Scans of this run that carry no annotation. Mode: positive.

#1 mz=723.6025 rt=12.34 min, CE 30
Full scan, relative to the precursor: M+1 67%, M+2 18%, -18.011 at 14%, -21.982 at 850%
# top, >50%
723.6014
# high, 20-50%
302.7934
# mid, 5-20%
67.9887 / 78.0613 / 226.0975 / 238.2718 / 495.2634 / 512.4985 / 556.0563

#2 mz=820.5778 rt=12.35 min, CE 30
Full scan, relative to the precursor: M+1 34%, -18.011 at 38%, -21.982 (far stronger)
# top, >50%
146.9813 / 184.0729 / 302.7927
# high, 20-50%
86.0967 / 118.8711 / 135.8304 / 321.7734 / 617.9029 / 663.6485 / 788.4943

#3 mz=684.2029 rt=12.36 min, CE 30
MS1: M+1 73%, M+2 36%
# top, >50%
225.0421 / 250.8080 / 302.8010 / 359.0267 / 384.3247 / 385.3291
# high, 20-50%
144.0780 / 202.1669 / 300.2304 / 661.6449

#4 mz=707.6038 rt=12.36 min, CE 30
# top, >50%
184.0731
# high, 20-50%
707.6033
# mid, 5-20%
92.8957 / 177.8211 / 185.0758 / 248.9949 / 302.7894 / 452.9216 / 578.5273 / 651.2537

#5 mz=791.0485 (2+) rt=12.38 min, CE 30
# top, >50%
133.0860 / 214.6243 / 214.6340 / 302.7832 / 302.8017 / 601.7576 / 617.6155 / 649.5144 / 746.8896 / 901.0814

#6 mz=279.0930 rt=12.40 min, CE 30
# top, >50%
279.0928
# mid, 5-20%
149.0230 / 213.2653 / 219.0578
# low, <5%
52.9648 / 62.9418 / 93.9469 / 163.8086 / 262.1155 / 275.1965

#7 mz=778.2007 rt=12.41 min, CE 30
# top, >50%
211.0373
# high, 20-50%
184.0732 / 211.0563 / 302.7897
# mid, 5-20%
95.0857 / 211.0250 / 250.9279 / 448.3551 / 624.9222 / 702.1063

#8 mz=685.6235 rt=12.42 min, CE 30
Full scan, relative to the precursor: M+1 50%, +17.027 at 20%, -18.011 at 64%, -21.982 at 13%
# top, >50%
386.3410
# high, 20-50%
105.0700 / 211.8778 / 384.3250
# mid, 5-20%
62.0386 / 302.7974 / 355.2989 / 359.0266 / 360.0283 / 546.2088

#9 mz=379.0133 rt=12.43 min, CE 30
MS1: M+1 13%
# top, >50%
186.1330 / 302.7814 / 302.8018
# high, 20-50%
79.0055 / 156.1646 / 303.9619 / 375.2656

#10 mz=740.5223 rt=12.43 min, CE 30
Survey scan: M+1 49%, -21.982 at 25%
# top, >50%
302.7913
# high, 20-50%
100.9054 / 168.0988 / 346.6897 / 391.8627 / 488.7930 / 524.0076 / 538.0058 / 572.2215 / 687.5135

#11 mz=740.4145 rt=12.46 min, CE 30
# top, >50%
86.0969 / 302.7813 / 634.2502
# high, 20-50%
315.8019 / 551.5033

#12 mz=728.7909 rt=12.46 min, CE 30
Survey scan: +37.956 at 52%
# top, >50%
105.0699 / 207.1616 / 302.7791 / 302.7990 / 384.3244 / 386.3397 / 402.1180 / 622.0182 / 702.4818
# high, 20-50%
266.2935

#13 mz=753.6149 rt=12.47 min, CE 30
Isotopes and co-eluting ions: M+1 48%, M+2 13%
# top, >50%
184.0731
# mid, 5-20%
86.0968 / 570.5209
# low, <5%
146.9815 / 302.7992

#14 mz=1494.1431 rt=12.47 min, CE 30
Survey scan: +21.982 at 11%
# top, >50%
184.0731
# low, <5%
124.9998

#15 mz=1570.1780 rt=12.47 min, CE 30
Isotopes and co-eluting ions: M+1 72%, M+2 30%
# top, >50%
184.0731
# low, <5%
124.9998 / 185.0764 / 302.7891

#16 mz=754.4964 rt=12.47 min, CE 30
# top, >50%
184.0731
# mid, 5-20%
86.0968 / 185.0766 / 302.7960 / 571.5251
# low, <5%
125.0002 / 146.9817 / 716.8477

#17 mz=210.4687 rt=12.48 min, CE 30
# top, >50%
87.0444
# high, 20-50%
57.9600 / 71.0552 / 92.9855 / 107.0705

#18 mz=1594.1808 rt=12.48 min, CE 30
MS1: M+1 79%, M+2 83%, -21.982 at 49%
# top, >50%
184.0731
# mid, 5-20%
210.5290
# low, <5%
124.9998 / 302.7889

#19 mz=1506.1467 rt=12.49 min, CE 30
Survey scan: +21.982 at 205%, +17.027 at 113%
# top, >50%
184.0731
# mid, 5-20%
302.7919 / 478.3290
# low, <5%
124.9998 / 198.0887

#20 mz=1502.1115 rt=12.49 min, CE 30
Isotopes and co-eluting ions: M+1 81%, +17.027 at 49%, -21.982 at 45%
# top, >50%
184.0731
# mid, 5-20%
302.7882
# low, <5%
146.9813 / 715.2108

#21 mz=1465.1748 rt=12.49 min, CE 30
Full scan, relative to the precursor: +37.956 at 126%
# top, >50%
184.0731
# mid, 5-20%
185.0767
# low, <5%
124.9999 / 302.8015

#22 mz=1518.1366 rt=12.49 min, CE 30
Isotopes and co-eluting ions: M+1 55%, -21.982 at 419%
# top, >50%
184.0731
# mid, 5-20%
146.9816
# low, <5%
124.9995 / 198.0887 / 302.7943 / 478.3287 / 574.4873 / 599.5007 / 600.5026

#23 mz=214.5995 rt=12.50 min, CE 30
# top, >50%
56.8706 / 62.4272 / 86.7718 / 125.5228
# high, 20-50%
57.0537 / 78.5479 / 92.1483 / 98.3416 / 126.9337 / 137.6248

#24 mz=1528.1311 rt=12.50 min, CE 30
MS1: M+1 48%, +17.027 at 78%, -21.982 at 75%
# top, >50%
184.0731
# low, <5%
302.7993

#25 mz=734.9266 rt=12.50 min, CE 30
# top, >50%
184.0731
# low, <5%
86.0968

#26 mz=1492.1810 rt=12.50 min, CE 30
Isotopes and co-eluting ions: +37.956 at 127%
# top, >50%
184.0731
# low, <5%
124.9999 / 146.9816 / 185.0767 / 302.7806 / 478.3295

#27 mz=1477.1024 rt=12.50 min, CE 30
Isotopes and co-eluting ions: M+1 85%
# top, >50%
184.0731
# mid, 5-20%
302.7970
# low, <5%
124.9999 / 185.0764 / 716.1716 / 716.2413

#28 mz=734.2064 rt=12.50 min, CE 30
# top, >50%
184.0730
# low, <5%
86.0968

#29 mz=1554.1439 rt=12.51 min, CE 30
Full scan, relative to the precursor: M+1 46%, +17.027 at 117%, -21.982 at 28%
# top, >50%
184.0731
# mid, 5-20%
302.7971
# low, <5%
124.9997 / 185.0763 / 717.8913

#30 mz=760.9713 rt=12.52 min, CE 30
# top, >50%
184.0731
# low, <5%
86.0968

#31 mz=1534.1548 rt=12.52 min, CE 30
# top, >50%
184.0731
# mid, 5-20%
185.0767 / 302.7783 / 302.8012
# low, <5%
186.0772 / 494.4495 / 577.5208 / 698.1755 / 717.8502 / 1442.8801

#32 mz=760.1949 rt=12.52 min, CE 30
# top, >50%
184.0731
# low, <5%
86.0968 / 302.7838

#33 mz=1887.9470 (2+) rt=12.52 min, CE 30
# top, >50%
302.7812 / 760.5843 / 761.5861
# high, 20-50%
302.8033 / 721.4115 / 734.5677
# mid, 5-20%
599.4977 / 2015.7197 / 3090.4773 / 3101.1702

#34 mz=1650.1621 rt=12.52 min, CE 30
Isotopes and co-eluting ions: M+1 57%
# top, >50%
184.0730
# mid, 5-20%
185.0769 / 302.7919
# low, <5%
302.8125 / 721.4196

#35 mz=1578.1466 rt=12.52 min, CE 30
# top, >50%
184.0731
# mid, 5-20%
302.7864
# low, <5%
124.9995 / 198.0883 / 478.3273 / 718.5699

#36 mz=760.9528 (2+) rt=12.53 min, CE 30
# top, >50%
184.0731
# low, <5%
124.9998

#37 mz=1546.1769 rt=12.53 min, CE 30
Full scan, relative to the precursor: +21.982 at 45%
# top, >50%
184.0731
# mid, 5-20%
185.0766
# low, <5%
124.9999

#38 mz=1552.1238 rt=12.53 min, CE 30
# top, >50%
184.0731
# low, <5%
124.9997

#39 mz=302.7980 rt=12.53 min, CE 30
# top, >50%
212.8595
# high, 20-50%
282.1213
# mid, 5-20%
53.0745 / 55.0687 / 82.0060 / 90.0407 / 120.0430 / 125.0178 / 147.0622 / 260.7252

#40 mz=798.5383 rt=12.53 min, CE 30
# top, >50%
184.0730
# mid, 5-20%
86.0969
# low, <5%
162.9554

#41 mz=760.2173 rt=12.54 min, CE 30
# top, >50%
184.0731
# low, <5%
86.0968

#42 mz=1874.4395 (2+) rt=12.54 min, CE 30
# top, >50%
734.5693 / 760.5826
# high, 20-50%
735.5697 / 761.5849
# mid, 5-20%
302.7964 / 762.5858 / 1651.3762 / 2249.5774 / 2944.7976 / 3112.2136

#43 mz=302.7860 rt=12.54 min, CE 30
# top, >50%
302.7870
# mid, 5-20%
139.0498 / 151.8616 / 188.0034 / 249.9418

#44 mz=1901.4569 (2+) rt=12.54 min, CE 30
# top, >50%
302.7941 / 760.5832 / 761.5859
# mid, 5-20%
432.2272 / 440.3084 / 478.3281 / 494.6294 / 718.7496 / 762.5873 / 774.5960

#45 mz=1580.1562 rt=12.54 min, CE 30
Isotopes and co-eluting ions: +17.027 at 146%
# top, >50%
184.0731
# mid, 5-20%
185.0766 / 302.7820
# low, <5%
124.9997 / 186.0779 / 302.8043

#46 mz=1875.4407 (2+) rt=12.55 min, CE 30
# top, >50%
302.7968 / 734.5667 / 760.5838 / 761.5894
# high, 20-50%
302.7744 / 722.0163 / 735.5693
# mid, 5-20%
1092.7633 / 1095.1318 / 1968.6742

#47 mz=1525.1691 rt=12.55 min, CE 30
# top, >50%
184.0731
# high, 20-50%
185.0766
# mid, 5-20%
186.0776
# low, <5%
124.9999 / 302.7804 / 302.8014

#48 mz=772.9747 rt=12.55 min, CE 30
# top, >50%
184.0731
# mid, 5-20%
86.0969

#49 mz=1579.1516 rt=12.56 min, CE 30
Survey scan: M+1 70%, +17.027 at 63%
# top, >50%
184.0731
# mid, 5-20%
185.0766
# low, <5%
125.0000 / 302.7870

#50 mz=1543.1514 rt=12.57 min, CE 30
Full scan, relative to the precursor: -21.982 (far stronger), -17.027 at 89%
# top, >50%
146.9815 / 599.4997 / 600.5032
# high, 20-50%
184.0730 / 577.5182
# mid, 5-20%
198.0887 / 302.7984 / 578.5215 / 723.4928 / 724.4983

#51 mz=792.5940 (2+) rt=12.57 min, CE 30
# top, >50%
651.5334
# mid, 5-20%
109.1013 / 117.0699 / 119.0856 / 123.1169 / 131.0854 / 145.1011 / 159.1166 / 184.0731 / 341.3043

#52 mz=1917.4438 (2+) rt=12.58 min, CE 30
# top, >50%
760.5839
# high, 20-50%
302.7865 / 761.5868
# mid, 5-20%
302.8069 / 717.4771 / 762.5877 / 774.5963 / 857.4570 / 2520.0510 / 3183.0676

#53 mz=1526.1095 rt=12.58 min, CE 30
# top, >50%
184.0731
# mid, 5-20%
185.0765 / 302.7865
# low, <5%
124.9999 / 186.0775 / 478.3305 / 577.5182

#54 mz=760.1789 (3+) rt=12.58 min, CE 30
# top, >50%
184.0731

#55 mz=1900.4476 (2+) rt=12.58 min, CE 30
# top, >50%
760.5839
# high, 20-50%
761.5873
# mid, 5-20%
302.7924 / 774.5964
# low, <5%
478.3272 / 496.3363 / 702.3447 / 734.5666 / 1520.1487 / 3326.1919

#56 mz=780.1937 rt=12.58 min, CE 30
# top, >50%
86.0968 / 184.0731
# high, 20-50%
302.7809 / 302.8030 / 478.3267 / 707.8644
# mid, 5-20%
438.1934 / 504.3434 / 658.0328 / 688.1028

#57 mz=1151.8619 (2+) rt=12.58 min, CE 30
# top, >50%
184.0731
# high, 20-50%
302.7894
# mid, 5-20%
478.3293 / 504.3431 / 577.5154 / 599.5003 / 600.5022 / 723.4896 / 782.5594 / 783.5660

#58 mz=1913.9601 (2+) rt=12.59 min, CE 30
# top, >50%
760.5830
# high, 20-50%
302.7846 / 761.5871 / 786.5983
# mid, 5-20%
504.3453 / 577.5190 / 720.4268 / 724.4947 / 783.5674 / 787.6025

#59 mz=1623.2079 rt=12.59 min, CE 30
# top, >50%
184.0731
# mid, 5-20%
185.0766
# low, <5%
302.7964

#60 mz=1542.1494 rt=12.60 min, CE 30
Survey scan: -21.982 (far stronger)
# top, >50%
146.9816 / 599.4999
# high, 20-50%
184.0732 / 577.5180 / 723.4916
# mid, 5-20%
198.0889 / 214.8360 / 782.5653
# low, <5%
478.3276 / 1383.9976

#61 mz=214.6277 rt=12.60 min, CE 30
# top, >50%
62.5375
# high, 20-50%
51.2516 / 59.6682 / 65.8768 / 86.4979 / 109.1907 / 115.7730

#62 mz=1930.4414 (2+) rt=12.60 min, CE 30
# top, >50%
302.7890 / 760.5848 / 761.5844
# high, 20-50%
722.1274 / 762.5887
# mid, 5-20%
786.5990 / 788.0071 / 1767.1617 / 1926.0985 / 1987.0968

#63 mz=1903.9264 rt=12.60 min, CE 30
# top, >50%
184.0731
# mid, 5-20%
302.7811
# low, <5%
185.0766 / 302.8050

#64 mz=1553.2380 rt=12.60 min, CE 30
# top, >50%
184.0731
# mid, 5-20%
185.0766
# low, <5%
124.9998

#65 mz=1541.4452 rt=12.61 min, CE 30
# top, >50%
184.0731 / 302.7901
# high, 20-50%
146.9816 / 599.4973 / 717.7311
# mid, 5-20%
198.0888 / 478.3281 / 479.3315 / 504.3432 / 577.5204

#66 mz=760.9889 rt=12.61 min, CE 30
# top, >50%
184.0731
# low, <5%
86.0969

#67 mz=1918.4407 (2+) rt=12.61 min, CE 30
# top, >50%
302.8000 / 760.5842 / 761.5869
# high, 20-50%
302.7788 / 762.5912
# mid, 5-20%
478.3280 / 504.3436 / 577.5190 / 722.1058 / 1905.5016

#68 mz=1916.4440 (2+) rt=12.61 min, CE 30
# top, >50%
760.5845
# high, 20-50%
761.5874
# mid, 5-20%
302.7825 / 302.8026
# low, <5%
482.0214 / 702.1294 / 760.5099 / 774.6008 / 1311.3267 / 1475.0292

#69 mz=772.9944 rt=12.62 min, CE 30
# top, >50%
184.0732
# low, <5%
86.0969 / 302.7827

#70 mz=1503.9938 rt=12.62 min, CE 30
# top, >50%
184.0732
# mid, 5-20%
302.7809 / 302.8030 / 718.4926 / 718.5607
# low, <5%
185.0763 / 370.8870 / 820.4835 / 1029.1343 / 1039.4341

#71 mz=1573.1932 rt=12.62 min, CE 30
# top, >50%
184.0732
# mid, 5-20%
185.0768
# low, <5%
124.9999

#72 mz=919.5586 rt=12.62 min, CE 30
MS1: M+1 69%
# top, >50%
211.8785
# high, 20-50%
302.7929
# mid, 5-20%
65.8935 / 88.0969 / 160.8192 / 329.8685 / 344.3160 / 372.8438 / 416.0574 / 433.9478

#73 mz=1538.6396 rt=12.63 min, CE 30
# top, >50%
184.0731 / 302.7952
# high, 20-50%
716.3893
# mid, 5-20%
159.7710 / 198.0886 / 326.1416 / 478.3286 / 783.6196 / 940.0599 / 950.1486

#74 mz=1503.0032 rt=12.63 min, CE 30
# top, >50%
184.0733
# mid, 5-20%
185.0765 / 302.7812 / 302.8013 / 702.4834
# low, <5%
346.8318 / 384.5696 / 425.0984 / 460.8506 / 762.6645

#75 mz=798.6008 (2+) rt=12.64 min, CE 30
# top, >50%
184.0731
# mid, 5-20%
162.9554
# low, <5%
124.9998 / 302.7785 / 302.8005

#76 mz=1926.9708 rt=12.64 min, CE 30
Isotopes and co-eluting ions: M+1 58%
# top, >50%
184.0732
# low, <5%
185.0766 / 198.0887 / 302.7994

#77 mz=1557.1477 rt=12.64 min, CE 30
# top, >50%
184.0732
# high, 20-50%
185.0767
# mid, 5-20%
186.0777 / 302.7838 / 302.8057 / 504.3438
# low, <5%
124.9998 / 146.9817 / 722.3539 / 722.4186

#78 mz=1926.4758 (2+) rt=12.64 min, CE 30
# top, >50%
302.7946 / 760.5832 / 786.5994
# high, 20-50%
504.3428 / 599.5007 / 722.4685 / 761.5859
# mid, 5-20%
478.3281 / 722.3973 / 787.6022

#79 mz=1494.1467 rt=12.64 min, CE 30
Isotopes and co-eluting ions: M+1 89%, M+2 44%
# top, >50%
184.0732
# low, <5%
124.9999

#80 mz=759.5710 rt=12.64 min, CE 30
# top, >50%
184.0731
# high, 20-50%
302.7991
# mid, 5-20%
185.0766 / 302.7773 / 722.3105
# low, <5%
104.9239 / 136.9024 / 137.0604 / 167.0548 / 577.7042

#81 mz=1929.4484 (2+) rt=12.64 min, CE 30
# top, >50%
760.5835
# high, 20-50%
302.7896 / 761.5864 / 786.6008
# mid, 5-20%
504.3460 / 722.4066 / 782.5647 / 1403.7659 / 2015.8381 / 2510.3149

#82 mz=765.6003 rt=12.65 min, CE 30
# top, >50%
184.0732 / 186.0774
# high, 20-50%
185.0768 / 187.0806
# mid, 5-20%
86.0967 / 302.7811 / 302.8017
# low, <5%
87.1002 / 188.0817 / 702.0854

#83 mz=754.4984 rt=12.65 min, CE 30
# top, >50%
184.0731
# high, 20-50%
302.7905
# mid, 5-20%
68.9733 / 174.0167 / 185.0766 / 253.1027 / 336.1271 / 403.9916 / 549.7211 / 726.6414

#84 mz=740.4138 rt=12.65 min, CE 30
# top, >50%
302.7912
# high, 20-50%
111.9283 / 112.0142 / 146.1922 / 197.1518 / 298.0064 / 479.4162 / 487.1951 / 565.0381 / 619.0319

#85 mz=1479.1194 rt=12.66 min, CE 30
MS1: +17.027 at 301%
# top, >50%
184.0731
# mid, 5-20%
185.0767
# low, <5%
124.9999 / 302.7914

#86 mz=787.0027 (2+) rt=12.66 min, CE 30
# top, >50%
184.0731
# low, <5%
124.9998

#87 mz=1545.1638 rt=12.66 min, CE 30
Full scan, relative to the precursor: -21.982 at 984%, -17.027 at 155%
# top, >50%
184.0731
# mid, 5-20%
146.9816 / 198.0889 / 302.7922 / 478.3287 / 504.3441
# low, <5%
185.0766 / 599.4993 / 600.5016 / 717.6978

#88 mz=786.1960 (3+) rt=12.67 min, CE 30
# top, >50%
184.0732

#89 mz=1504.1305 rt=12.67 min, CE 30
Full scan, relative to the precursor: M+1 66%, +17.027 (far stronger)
# top, >50%
184.0732
# mid, 5-20%
302.7889

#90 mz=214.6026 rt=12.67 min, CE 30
# top, >50%
55.9551 / 210.2247

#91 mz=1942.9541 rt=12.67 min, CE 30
# top, >50%
184.0732
# low, <5%
185.0765 / 302.7956

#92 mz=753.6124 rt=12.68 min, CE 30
# top, >50%
184.0732
# low, <5%
86.0969 / 302.7947

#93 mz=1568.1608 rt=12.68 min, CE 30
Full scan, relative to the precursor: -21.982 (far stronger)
# top, >50%
146.9815 / 184.0730 / 599.4996 / 625.5159
# high, 20-50%
302.7994 / 577.5186 / 603.5356
# mid, 5-20%
718.3748 / 723.4966 / 749.5065

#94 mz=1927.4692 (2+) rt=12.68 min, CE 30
# top, >50%
302.7820 / 760.5831 / 761.5873 / 786.6013
# high, 20-50%
302.8042 / 722.0453 / 787.6049
# mid, 5-20%
577.5182 / 782.5646 / 1113.9758

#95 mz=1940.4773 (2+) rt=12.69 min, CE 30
# top, >50%
302.7840 / 760.5842 / 786.6004 / 787.6057
# high, 20-50%
302.8051 / 599.4981 / 721.9773 / 761.5856
# mid, 5-20%
723.4933 / 2872.4009

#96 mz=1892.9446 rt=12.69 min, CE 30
# top, >50%
184.0732
# mid, 5-20%
185.0763 / 302.7773 / 302.8007
# low, <5%
721.9879

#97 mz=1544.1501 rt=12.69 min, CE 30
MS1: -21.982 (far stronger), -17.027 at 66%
# top, >50%
184.0732
# mid, 5-20%
146.9816 / 198.0888 / 302.7793 / 302.8015 / 504.3439 / 599.4977 / 600.5024
# low, <5%
478.3276 / 578.5211

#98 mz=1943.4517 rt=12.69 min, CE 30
# top, >50%
184.0732
# low, <5%
185.0765 / 198.0888 / 302.7877

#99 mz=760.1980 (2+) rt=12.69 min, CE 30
# top, >50%
184.0732

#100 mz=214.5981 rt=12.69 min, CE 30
# top, >50%
71.9066 / 126.8261

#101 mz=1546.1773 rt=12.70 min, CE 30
# top, >50%
184.0732
# low, <5%
124.9999

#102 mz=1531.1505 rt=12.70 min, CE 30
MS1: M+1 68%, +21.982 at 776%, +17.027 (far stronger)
# top, >50%
184.0732
# mid, 5-20%
185.0766 / 302.7985
# low, <5%
124.9995 / 302.7756 / 478.3262 / 717.3241

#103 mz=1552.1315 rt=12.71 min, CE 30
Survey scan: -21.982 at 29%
# top, >50%
184.0732
# mid, 5-20%
185.0766
# low, <5%
124.9998

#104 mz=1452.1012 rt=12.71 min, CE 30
# top, >50%
184.0732
# mid, 5-20%
212.8611
# low, <5%
212.8731

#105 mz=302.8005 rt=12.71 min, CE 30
# top, >50%
62.4296 / 188.8003 / 276.4440 / 279.7985
# high, 20-50%
66.8767 / 78.3464 / 195.4345 / 205.3146

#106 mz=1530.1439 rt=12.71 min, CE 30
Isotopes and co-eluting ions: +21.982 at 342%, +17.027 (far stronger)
# top, >50%
184.0732
# mid, 5-20%
302.7841
# low, <5%
185.0764 / 718.6887

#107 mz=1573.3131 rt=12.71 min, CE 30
# top, >50%
184.0731
# mid, 5-20%
185.0766
# low, <5%
124.9998

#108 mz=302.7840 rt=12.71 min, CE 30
# top, >50%
302.7844
# high, 20-50%
114.8987 / 117.0434 / 239.2536 / 240.0469

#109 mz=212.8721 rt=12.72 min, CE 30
# top, >50%
62.5379 / 130.7550 / 168.6291 / 177.1274
# high, 20-50%
51.1371 / 55.2452 / 63.4113 / 96.4017

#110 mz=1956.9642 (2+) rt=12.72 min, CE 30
# top, >50%
302.7924 / 786.5958 / 787.6048
# high, 20-50%
274.3568 / 391.6958 / 782.5664 / 2125.8621 / 2356.6492 / 3675.0979

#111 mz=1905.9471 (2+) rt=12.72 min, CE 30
# top, >50%
302.7997 / 760.5857 / 786.6016
# high, 20-50%
302.7777 / 722.0610 / 761.5862 / 787.6000
# mid, 5-20%
371.2850 / 1822.9163 / 2460.0591

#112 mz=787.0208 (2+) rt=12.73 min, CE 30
# top, >50%
184.0731
# low, <5%
124.9998

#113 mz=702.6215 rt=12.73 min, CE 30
# top, >50%
384.3253 / 385.3286
# high, 20-50%
89.0601 / 302.7836 / 302.8029
# mid, 5-20%
111.9802 / 133.0856 / 145.1006 / 329.2690 / 386.3394

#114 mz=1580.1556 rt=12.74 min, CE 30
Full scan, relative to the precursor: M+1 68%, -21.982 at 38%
# top, >50%
184.0731
# mid, 5-20%
185.0765
# low, <5%
124.9999

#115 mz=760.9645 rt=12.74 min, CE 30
# top, >50%
184.0730
# low, <5%
86.0968

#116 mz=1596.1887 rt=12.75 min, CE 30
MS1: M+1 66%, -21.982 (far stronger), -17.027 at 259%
# top, >50%
184.0731
# mid, 5-20%
146.9815
# low, <5%
124.9998 / 302.7879 / 625.5159 / 626.5185

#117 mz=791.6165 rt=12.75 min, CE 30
# top, >50%
184.0730 / 186.0774
# high, 20-50%
185.0765 / 187.0803 / 302.7961
# mid, 5-20%
123.0700 / 168.1220 / 185.0686 / 188.0822 / 482.6901

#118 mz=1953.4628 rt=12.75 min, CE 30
# top, >50%
184.0731
# mid, 5-20%
185.0767 / 302.7969
# low, <5%
198.0889

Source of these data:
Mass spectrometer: Thermo Q Exactive HF-X Orbitrap
Preparation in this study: Cells treated 24 h, MTBE/methanol lipid extraction with SPLASH LIPIDOMIX internal standard; reversed phase C30 LC, Q Exactive HF-X, polarity switching, MS 200-1400 m/z.
Run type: pooled QC
Method: data-dependent MS2, positive mode
Sample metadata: chromatography: Reversed phase; Thermo Accucore C30 (150 x 2.1mm,2.6um); material: Hep3B Cells
Project: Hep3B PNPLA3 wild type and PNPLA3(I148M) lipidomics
